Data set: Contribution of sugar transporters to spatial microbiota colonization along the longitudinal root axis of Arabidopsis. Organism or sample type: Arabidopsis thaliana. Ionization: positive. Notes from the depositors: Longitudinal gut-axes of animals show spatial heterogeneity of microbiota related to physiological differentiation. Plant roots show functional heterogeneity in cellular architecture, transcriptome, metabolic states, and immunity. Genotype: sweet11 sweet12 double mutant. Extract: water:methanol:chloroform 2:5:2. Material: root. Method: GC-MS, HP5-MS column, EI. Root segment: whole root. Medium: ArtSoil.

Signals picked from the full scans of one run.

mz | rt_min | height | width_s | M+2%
179.0 | 19.48 | 2.4e3 | 2 | -
157.0 | 19.51 | 3.1e3 | 2 | -
68.0 | 19.51 | 3.0e3 | 2 | -
295.1 | 19.51 | 2.9e3 | 2 | -
246.1 | 19.51 | 1.6e4 | 2 | 14
219.1 | 19.51 | 6.4e3 | 2 | -
129.0 | 19.51 | 6.1e3 | 3 | -
221.0 | 19.51 | 5.4e3 | 2 | 22
128.0 | 19.51 | 5.1e3 | 2 | -
260.1 | 19.51 | 4.4e3 | 2 | 17
70.0 | 19.51 | 3.1e3 | 2 | -
100.0 | 19.51 | 3.0e3 | 2 | -
158.0 | 19.51 | 2.7e3 | 2 | -
102.0 | 19.51 | 2.5e3 | 2 | -
283.0 | 19.51 | 2.5e3 | 2 | -
212.1 | 19.51 | 2.4e3 | 2 | -
218.1 | 19.52 | 1.9e4 | 2 | -
232.1 | 19.52 | 1.2e4 | 2 | 13
345.2 | 19.52 | 8.0e3 | 1 | -
373.2 | 19.52 | 5.3e3 | 2 | -
355.1 | 19.52 | 4.6e3 | 2 | -
273.1 | 19.52 | 4.1e3 | 2 | 16
142.0 | 19.52 | 3.8e3 | 2 | -
258.1 | 19.52 | 3.4e3 | 2 | -
346.1 | 19.52 | 3.3e3 | 2 | 27
445.2 | 19.52 | 2.9e3 | 1 | 23
214.1 | 19.52 | 2.6e3 | 2 | -
116.0 | 19.52 | 2.6e3 | 2 | -
220.0 | 19.52 | 2.5e3 | 2 | -
374.2 | 19.52 | 2.5e3 | 1 | -
241.1 | 19.52 | 2.4e3 | 2 | -
82.0 | 19.52 | 2.1e3 | 2 | -
316.1 | 19.53 | 2.6e3 | 2 | -
117.0 | 19.58 | 6.5e3 | 2 | -
132.0 | 19.58 | 3.5e3 | 2 | -
397.3 | 19.59 | 4.5e3 | 2 | 11
145.0 | 19.59 | 2.9e3 | 2 | -
204.1 | 19.67 | 8.7e3 | 2 | -
129.0 | 19.77 | 6.9e3 | 6 | -
91.0 | 19.95 | 4.5e3 | 2 | -
66.0 | 19.95 | 3.1e3 | 42 | -
312.2 | 19.95 | 2.3e3 | 2 | -
165.0 | 19.95 | 2.2e3 | 3 | -
115.0 | 19.95 | 6.3e3 | 2 | -
215.1 | 19.96 | 1.9e4 | 2 | -
347.1 | 19.96 | 1.4e4 | 2 | 30
241.1 | 19.96 | 1.2e4 | 2 | -
293.1 | 19.96 | 1.1e4 | 2 | -
183.0 | 19.96 | 9.9e3 | 2 | 30
142.0 | 19.96 | 8.6e3 | 2 | -
292.1 | 19.96 | 8.1e3 | 2 | -
199.0 | 19.96 | 8.0e3 | 2 | -
127.0 | 19.96 | 7.8e3 | 4 | -
81.0 | 19.96 | 7.6e3 | 2 | -
113.0 | 19.96 | 7.4e3 | 2 | -
317.1 | 19.96 | 7.1e3 | 2 | -
177.0 | 19.96 | 7.1e3 | 2 | -
175.0 | 19.96 | 6.8e3 | 2 | -
201.1 | 19.96 | 6.3e3 | 2 | -
141.0 | 19.96 | 6.2e3 | 2 | -
303.1 | 19.96 | 6.2e3 | 2 | -
102.1 | 19.96 | 6.1e3 | 2 | -
109.0 | 19.96 | 5.9e3 | 2 | -
116.0 | 19.96 | 5.6e3 | 2 | -
153.0 | 19.96 | 4.9e3 | 2 | -
156.1 | 19.96 | 4.9e3 | 2 | -
181.0 | 19.96 | 4.3e3 | 2 | -
87.0 | 19.96 | 3.9e3 | 2 | -
234.1 | 19.96 | 3.6e3 | 2 | -
335.1 | 19.96 | 3.1e3 | 2 | 29
167.0 | 19.96 | 3.0e3 | 2 | -
374.1 | 19.96 | 2.9e3 | 2 | -
67.0 | 19.96 | 2.4e3 | 3 | -
467.2 | 19.96 | 2.4e3 | 2 | -
88.0 | 19.96 | 2.1e3 | 2 | -
345.1 | 19.96 | 1.8e4 | 2 | -
291.1 | 19.96 | 1.7e4 | 2 | -
206.1 | 19.96 | 1.5e4 | 2 | -
247.1 | 19.96 | 1.3e4 | 2 | 21
306.1 | 19.96 | 1.2e4 | 2 | -
69.0 | 19.96 | 1.2e4 | 3 | -
233.1 | 19.96 | 1.1e4 | 2 | -
232.1 | 19.96 | 1.1e4 | 2 | -
369.1 | 19.96 | 1.1e4 | 2 | 28
435.2 | 19.96 | 1.0e4 | 2 | -
101.0 | 19.96 | 1.0e4 | 2 | -
267.0 | 19.96 | 9.8e3 | 2 | 27
227.1 | 19.96 | 9.7e3 | 2 | -
145.0 | 19.96 | 9.0e3 | 2 | -
401.0 | 19.96 | 7.8e3 | 2 | -
163.0 | 19.96 | 7.5e3 | 2 | -
307.1 | 19.96 | 7.3e3 | 2 | 13
327.0 | 19.96 | 7.0e3 | 2 | -
265.0 | 19.96 | 6.8e3 | 2 | -
173.0 | 19.96 | 6.6e3 | 2 | -
89.0 | 19.96 | 6.5e3 | 2 | -
255.1 | 19.96 | 5.7e3 | 2 | -
436.2 | 19.96 | 5.6e3 | 2 | -
318.2 | 19.96 | 5.4e3 | 2 | -
279.1 | 19.96 | 5.2e3 | 2 | -
